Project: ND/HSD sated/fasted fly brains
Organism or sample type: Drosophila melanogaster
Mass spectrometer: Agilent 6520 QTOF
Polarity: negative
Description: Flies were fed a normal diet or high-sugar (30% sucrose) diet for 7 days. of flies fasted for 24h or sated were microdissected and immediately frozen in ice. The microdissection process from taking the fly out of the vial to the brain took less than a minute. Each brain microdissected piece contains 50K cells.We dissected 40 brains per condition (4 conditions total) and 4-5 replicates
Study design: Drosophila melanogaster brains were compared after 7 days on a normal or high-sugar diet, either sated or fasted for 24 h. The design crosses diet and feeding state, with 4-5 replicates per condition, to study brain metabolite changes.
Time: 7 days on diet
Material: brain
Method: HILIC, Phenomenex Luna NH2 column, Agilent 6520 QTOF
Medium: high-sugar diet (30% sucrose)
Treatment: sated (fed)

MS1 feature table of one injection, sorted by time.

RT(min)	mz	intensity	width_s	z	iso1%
28.60	276.930	7.2e2	8	-	-
28.60	374.857	6.7e2	13	-	-
28.61	212.913	8.7e2	12	-	-
28.63	276.880	7.9e2	39	-	-
28.63	168.966	6.4e2	11	-	-
28.63	593.782	6.4e2	8	-	-
28.65	330.919	9.6e2	5	-	-
28.65	639.789	7.6e2	8	-	-
28.66	137.935	1.0e3	10	-	-
28.66	655.799	6.8e2	12	-	-
28.68	413.871	1.5e3	11	-	-
28.70	199.170	9.5e2	7	-	-
28.71	596.807	9.9e2	32	-	-
28.73	177.042	9.7e2	7	-	-
28.73	138.020	6.4e2	15	-	-
28.75	212.917	7.6e2	9	-	-
28.75	1015.982	7.4e2	38	-	-
28.76	681.791	6.8e2	34	-	-
28.78	358.880	9.6e2	24	-	-
28.80	270.879	1.8e3	6	-	-
28.80	455.835	1.6e3	113	-	-
28.80	501.839	1.1e3	103	-	-
28.80	431.836	7.3e2	18	-	-
28.80	1034.989	6.5e2	7	-	-
28.81	413.859	1.3e3	8	-	-
28.81	354.858	1.0e3	20	-	-
28.81	168.962	1.0e3	37	-	-
28.81	366.888	8.3e2	41	-	-
28.83	293.889	1.8e3	6	-	-
28.83	285.096	1.2e3	13	-	-
28.83	371.869	9.0e2	82	-	-
28.83	330.985	8.4e2	17	-	-
28.83	247.047	8.1e2	13	-	-
28.83	291.087	7.9e2	9	-	-
28.83	198.955	7.3e2	13	-	-
28.85	209.936	1.0e3	24	-	-
28.86	177.040	8.6e2	21	-	-
28.86	550.766	7.6e2	53	-	-
28.88	270.882	1.9e3	8	-	-
28.88	208.069	1.7e3	55	-	-
28.88	272.882	9.1e2	32	-	-
28.90	413.823	1.5e3	14	-	-
28.90	143.108	1.4e3	102	-	-
28.90	176.930	1.0e3	37	-	-
28.90	247.051	7.2e2	8	-	-
28.91	330.915	1.4e3	21	-	-
28.91	265.150	1.3e3	25	-	-
28.91	417.074	1.2e3	17	-	-
28.91	354.855	8.4e2	8	-	-
28.91	195.036	7.1e2	10	-	-
28.91	700.793	6.4e2	34	-	-
28.93	259.920	1.5e3	30	-	-
28.93	553.813	9.9e2	10	-	-
28.95	291.092	7.0e2	21	-	-
28.98	595.778	9.6e2	8	-	-
28.98	658.798	6.5e2	19	-	-
29.00	400.859	6.4e2	7	-	-
29.01	260.918	1.1e3	5	-	-
29.01	672.756	6.5e2	21	-	-
29.03	137.935	1.1e3	24	-	-
29.05	253.021	1.0e3	40	-	-
29.05	339.898	9.0e2	52	-	-
29.05	1030.011	8.3e2	47	-	-
29.06	265.146	1.1e3	7	-	-
29.08	639.782	8.6e2	58	-	-
29.08	209.068	7.4e2	38	-	-
29.10	265.148	1.3e3	77	-	-
29.10	260.920	1.1e3	10	-	-
29.10	400.861	6.9e2	47	-	-
29.11	314.901	1.1e3	28	-	-
29.13	186.975	1.2e3	13	-	-
29.13	289.911	6.3e2	10	-	-
29.15	134.972	8.1e2	24	-	-
29.15	174.062	6.6e2	10	-	-
29.16	293.891	1.8e3	21	-	-
29.16	259.923	1.3e3	12	-	-
29.16	554.823	8.4e2	10	-	-
29.20	330.913	1.2e3	15	-	-
29.20	247.052	7.0e2	12	-	-
29.21	691.970	9.9e2	9	-	-
29.21	319.886	6.5e2	11	-	-
29.23	177.043	9.1e2	12	-	-
29.23	637.785	8.3e2	118	-	-
29.23	212.918	7.6e2	17	-	-
29.23	516.795	7.0e2	13	-	-
29.25	212.913	8.8e2	10	-	-
29.25	155.061	7.6e2	138	-	-
29.26	196.904	1.2e3	30	-	-
29.26	176.933	9.6e2	27	-	-
29.28	150.935	1.7e3	25	-	-
29.28	285.098	1.4e3	36	-	-
29.28	152.931	1.2e3	41	-	-
29.28	595.789	7.2e2	18	-	-
29.30	353.858	1.0e3	41	-	-
29.30	287.911	9.8e2	32	-	-
29.30	354.855	9.0e2	26	-	-
29.30	174.059	7.5e2	16	-	-
29.30	553.823	7.0e2	12	-	-
29.30	168.962	6.8e2	15	-	-
29.30	356.846	6.4e2	25	-	-
29.31	293.893	1.6e3	10	-	-
29.31	358.882	7.9e2	24	-	-
29.33	193.055	1.0e3	92	-	-
29.35	413.877	1.5e3	10	-	-
29.35	253.020	1.1e3	42	-	-
29.35	291.094	6.6e2	19	-	-
29.36	59.015	9.4e2	15	-	-
29.36	196.908	8.8e2	8	-	-
29.36	434.971	7.7e2	80	-	-
29.38	516.796	7.1e2	6	-	-
29.40	413.822	1.1e3	12	-	-
29.40	332.911	6.7e2	9	-	-
29.40	494.954	6.6e2	9	-	-
29.40	672.754	6.5e2	39	-	-
29.41	477.839	1.4e3	48	-	-
29.41	697.962	6.5e2	34	-	-
29.43	272.878	9.7e2	13	-	-
29.43	173.076	9.7e2	102	-	-
29.45	94.981	7.2e2	21	-	-
29.46	233.040	8.5e2	7	-	-
29.46	276.930	7.9e2	87	-	-
29.48	293.890	1.9e3	113	-	-
29.48	356.994	1.1e3	63	-	-
29.50	330.918	7.8e2	6	-	-
29.51	490.802	9.4e2	81	-	-
29.51	293.178	9.4e2	32	-	-
29.51	176.930	7.7e2	17	-	-
29.51	275.881	7.3e2	10	-	-
29.53	212.911	9.7e2	8	-	-
29.53	205.160	6.8e2	73	-	-
29.55	254.906	8.5e2	23	-	-
29.55	193.053	8.2e2	21	-	-
29.55	313.908	7.2e2	60	-	-
29.56	177.041	1.1e3	73	-	-
29.56	134.972	6.8e2	24	-	-
29.56	538.804	6.6e2	25	-	-
29.58	656.788	1.4e3	11	-	-
29.58	314.902	1.1e3	22	-	-
29.58	260.918	1.1e3	39	-	-
29.60	285.047	1.4e3	97	-	-
29.61	413.823	1.4e3	41	-	-
29.61	442.872	8.5e2	11	-	-
29.61	622.814	8.4e2	6	-	-
29.61	596.804	8.2e2	20	1	40
29.61	353.855	6.6e2	8	-	-
29.61	709.954	6.6e2	20	-	-
29.61	417.070	6.6e2	14	-	-
29.63	209.067	9.2e2	23	-	-
29.63	314.898	8.7e2	10	-	-
29.65	115.077	1.4e3	11	-	-
29.65	138.937	1.1e3	53	-	-
29.66	354.855	8.4e2	34	-	-
29.66	639.782	6.4e2	69	-	-
29.68	416.872	1.2e3	81	-	-
29.68	595.783	6.8e2	6	-	-
29.70	285.096	1.2e3	11	-	-
29.70	339.901	9.0e2	10	-	-
29.70	722.472	6.6e2	30	2	73
29.70	212.073	6.5e2	37	-	-
29.71	364.889	1.3e3	113	-	-
29.73	171.138	1.4e3	168	-	-
29.75	259.921	1.3e3	113	-	-
29.75	233.044	9.4e2	18	-	-
29.76	413.874	1.4e3	39	-	-
29.76	596.803	7.0e2	5	-	-
29.76	807.990	6.5e2	72	-	-
29.78	434.976	8.0e2	10	-	-
29.78	697.469	7.0e2	24	-	-
29.80	129.093	6.5e2	20	-	-
29.81	294.889	1.7e3	43	-	-
29.83	196.904	1.1e3	52	-	-
29.83	984.003	1.0e3	17	-	-
29.85	477.840	1.4e3	97	-	-
29.85	630.796	7.4e2	44	-	-
29.86	209.069	7.5e2	7	-	-
29.86	622.823	7.2e2	33	-	-
29.88	330.985	6.7e2	32	-	-
29.90	120.039	1.1e3	21	-	-
29.90	499.842	1.0e3	32	-	-
29.90	417.072	8.4e2	31	-	-
29.90	554.817	7.6e2	24	-	-
29.90	1015.984	7.4e2	16	-	-
29.90	195.036	7.0e2	14	-	-
29.93	171.140	1.2e3	21	-	-
29.93	596.810	8.6e2	27	-	-
29.95	330.917	1.1e3	26	-	-
29.95	595.788	7.3e2	10	-	-
29.96	186.973	1.5e3	128	-	-
29.96	168.965	8.9e2	9	-	-
29.96	247.048	8.7e2	38	-	-
29.98	372.868	7.0e2	35	-	-
30.00	356.994	1.2e3	35	-	-
30.00	293.179	8.6e2	19	-	-
30.00	199.170	8.2e2	36	-	-
30.01	638.782	1.4e3	86	-	-
30.01	209.065	6.8e2	18	-	-
30.03	198.953	7.5e2	54	-	-
30.05	150.936	1.6e3	46	-	-
30.06	710.472	1.3e3	90	-	-
30.06	272.883	7.9e2	25	-	-
30.08	233.048	9.5e2	7	-	-
30.08	374.853	9.3e2	103	-	-
30.10	235.181	1.1e3	67	-	-
30.10	311.906	1.1e3	80	-	-
30.10	374.855	8.6e2	27	-	-
30.10	168.960	6.5e2	11	-	-
30.10	372.865	6.3e2	21	-	-
30.11	724.484	1.1e3	100	-	-
30.11	434.970	9.1e2	96	-	-
30.11	134.973	7.8e2	19	-	-
30.11	195.033	6.6e2	45	-	-
30.16	253.023	8.7e2	11	-	-
30.20	285.047	1.4e3	62	-	-
30.20	682.787	6.4e2	27	-	-
30.21	339.897	8.5e2	22	-	-
30.23	722.470	7.4e2	56	-	-
30.23	254.907	6.5e2	13	-	-
30.25	293.177	8.1e2	58	-	-
30.25	502.834	7.0e2	22	-	-
30.26	253.021	1.2e3	57	-	-
30.26	430.834	1.2e3	92	-	-
30.28	177.039	9.7e2	10	-	-
30.28	330.917	9.5e2	8	-	-
30.30	192.903	1.9e3	128	-	-
30.30	176.929	8.2e2	34	-	-
30.31	594.771	1.1e3	9	-	-
30.35	354.856	8.2e2	39	-	-
30.36	272.879	7.6e2	14	-	-
30.36	174.057	7.1e2	26	-	-
30.36	205.160	6.6e2	40	-	-
30.38	233.044	1.0e3	45	-	-
30.38	501.842	8.7e2	8	-	-
30.38	353.862	6.4e2	8	-	-
30.40	196.901	8.5e2	10	-	-
30.41	442.866	6.6e2	15	-	-
30.41	595.781	6.5e2	29	-	-
30.43	287.909	8.1e2	8	-	-
30.43	416.867	7.9e2	10	-	-
30.45	283.267	1.2e3	13	-	-
30.45	413.874	1.1e3	15	-	-
30.46	413.822	1.2e3	11	-	-
30.46	209.069	7.6e2	42	-	-
30.46	196.908	7.2e2	8	-	-
30.48	260.919	8.9e2	40	-	-
30.50	356.994	1.2e3	21	-	-
30.50	417.077	7.5e2	12	-	-
30.50	554.816	7.0e2	50	-	-
30.50	374.857	6.4e2	6	-	-
30.51	1042.045	6.4e2	18	-	-
30.55	257.925	1.6e3	116	-	-
30.55	265.150	7.8e2	19	-	-
30.56	313.907	7.6e2	20	-	-
30.58	330.976	6.8e2	9	-	-
30.60	579.821	1.1e3	9	-	-
30.61	358.879	1.1e3	105	-	-
30.61	553.822	8.6e2	18	-	-
30.61	254.907	7.5e2	25	-	-
30.63	212.074	6.4e2	30	-	-
30.65	176.929	9.7e2	16	-	-
30.65	212.915	8.1e2	44	-	-
30.65	339.896	7.8e2	58	-	-
30.66	711.480	6.5e2	21	-	-
30.68	193.054	1.2e3	71	-	-
30.68	198.955	6.5e2	10	-	-
30.70	435.084	1.8e3	47	1	31
30.70	330.913	9.7e2	33	-	-
30.70	501.838	7.5e2	29	-	-
30.70	196.907	6.8e2	5	-	-
30.70	353.859	6.5e2	17	-	-
30.71	417.072	9.8e2	22	-	-
30.73	354.853	7.7e2	31	-	-
30.75	356.996	1.1e3	26	1	33
30.78	214.913	1.2e3	86	-	-
30.80	196.903	9.3e2	12	-	-
30.80	580.818	8.2e2	9	-	-
30.81	330.916	1.1e3	13	-	-
30.81	502.833	6.8e2	9	-	-
30.81	209.065	6.5e2	8	-	-
30.81	312.984	6.3e2	7	-	-
30.83	120.039	1.1e3	36	-	-
30.83	168.963	7.3e2	10	-	-
30.83	195.034	6.7e2	66	-	-
30.85	294.889	1.3e3	79	-	-
30.85	356.994	1.2e3	9	-	-
30.85	177.043	1.0e3	8	-	-
30.85	115.078	8.9e2	12	-	-
30.86	138.936	7.7e2	8	-	-
30.90	186.976	1.2e3	16	-	-
30.90	265.148	8.8e2	29	-	-
30.90	441.872	8.5e2	31	-	-
30.90	417.079	7.3e2	7	-	-
30.90	1034.993	7.3e2	56	-	-
30.91	171.138	1.4e3	66	-	-
30.91	235.182	1.1e3	50	-	-
30.91	260.919	8.8e2	54	-	-
30.93	287.911	7.8e2	45	-	-
30.93	374.854	6.8e2	67	-	-
30.95	710.477	1.0e3	8	-	-
30.96	1015.985	1.3e3	33	-	-
30.96	1030.013	1.2e3	24	-	-
30.96	1031.978	1.1e3	10	-	-
30.96	807.989	7.1e2	18	-	-
30.98	198.953	6.5e2	20	-	-
31.00	520.846	1.1e3	53	-	-
31.00	196.907	9.6e2	7	-	-
31.00	413.876	9.1e2	23	-	-
31.00	724.485	9.0e2	53	-	-
31.00	560.807	6.8e2	30	-	-
31.01	710.468	1.1e3	14	-	-
31.01	141.016	6.4e2	13	-	-
31.03	234.923	1.7e3	104	-	-
31.03	98.952	8.4e2	31	-	-
31.03	209.069	8.1e2	8	-	-
31.03	138.017	7.2e2	6	-	-
31.05	580.813	7.5e2	32	-	-
31.08	227.201	9.4e2	36	-	-
31.08	253.018	8.2e2	17	-	-
31.10	174.057	6.8e2	26	-	-
31.11	165.019	9.0e2	25	-	-
31.11	312.986	7.2e2	10	-	-
31.11	553.823	6.4e2	12	-	-
31.13	490.801	8.4e2	35	-	-
31.13	199.170	8.2e2	80	-	-
31.15	356.992	1.3e3	24	-	-
31.15	314.903	1.0e3	46	-	-
31.15	152.931	7.9e2	13	-	-
31.16	176.929	7.4e2	58	-	-
31.16	129.091	6.4e2	29	-	-
31.18	234.925	1.8e3	6	-	-
31.18	330.913	1.0e3	12	-	-
31.18	416.873	7.9e2	77	-	-
31.18	553.813	7.3e2	10	-	-
31.18	441.870	7.3e2	49	-	-
31.18	501.841	7.2e2	33	-	-
31.21	196.903	7.8e2	20	-	-
31.25	212.912	8.4e2	9	-	-
31.26	656.795	9.6e2	76	-	-
31.30	710.476	9.2e2	10	-	-
31.30	209.068	8.4e2	29	-	-
31.33	413.822	8.0e2	17	-	-
31.35	134.972	7.0e2	30	-	-
31.36	193.058	1.1e3	10	-	-
31.36	413.873	1.1e3	7	-	-
31.38	455.835	1.0e3	68	-	-
31.38	186.972	8.1e2	6	-	-
31.40	318.887	1.3e3	147	-	-
31.40	435.086	1.0e3	7	-	-
31.45	173.077	7.9e2	35	-	-
31.45	287.911	7.1e2	29	-	-
31.48	710.967	7.1e2	13	2	99
31.48	364.891	6.5e2	34	-	-
31.50	132.938	1.2e3	12	-	-
31.50	997.015	1.2e3	80	-	-
31.50	413.826	8.0e2	6	-	-
31.50	314.900	7.7e2	24	-	-
31.50	434.973	6.7e2	11	-	-
31.51	380.905	1.2e3	25	-	-
31.51	138.938	7.6e2	38	-	-
31.53	165.020	8.3e2	57	-	-
31.55	120.040	9.3e2	6	-	-
31.55	235.179	8.2e2	10	-	-
31.55	272.882	7.4e2	17	-	-
31.56	171.138	1.4e3	32	-	-
31.56	214.916	1.2e3	8	-	-
31.56	150.939	7.5e2	12	-	-
31.56	174.059	6.3e2	68	-	-
31.60	710.470	9.2e2	30	-	-
31.61	138.935	6.8e2	6	-	-
31.63	330.915	8.2e2	46	-	-
31.63	612.787	6.8e2	64	-	-
31.68	247.048	1.1e3	23	-	-
31.68	212.075	7.3e2	35	-	-
31.70	235.182	9.9e2	7	-	-
31.73	193.055	9.9e2	25	-	-
31.73	253.023	7.1e2	15	-	-
31.75	285.099	1.6e3	115	-	-
31.75	294.891	9.9e2	29	-	-
31.75	138.936	8.0e2	16	-	-
31.75	417.076	6.4e2	45	-	-
31.76	997.006	1.1e3	9	-	-
31.76	253.019	7.2e2	27	-	-
31.78	354.852	7.3e2	7	-	-
31.80	270.884	1.6e3	15	-	-
31.80	370.868	1.5e3	99	-	-
31.80	186.974	1.3e3	16	-	-
31.80	141.015	6.8e2	21	-	-
31.80	173.074	6.5e2	7	-	-
31.81	638.777	8.3e2	11	-	-
31.81	265.147	7.4e2	12	-	-
31.81	247.053	7.4e2	7	-	-
31.83	285.049	8.9e2	13	-	-
31.85	177.041	1.0e3	83	-	-
31.85	374.852	8.0e2	19	-	-
31.86	435.084	1.4e3	19	-	-
31.86	209.068	7.9e2	38	-	-
31.86	439.881	7.7e2	9	-	-
31.88	499.842	9.1e2	20	-	-
31.90	354.856	7.1e2	16	-	-
31.91	723.475	9.9e2	14	-	-
31.93	173.077	7.1e2	95	-	-
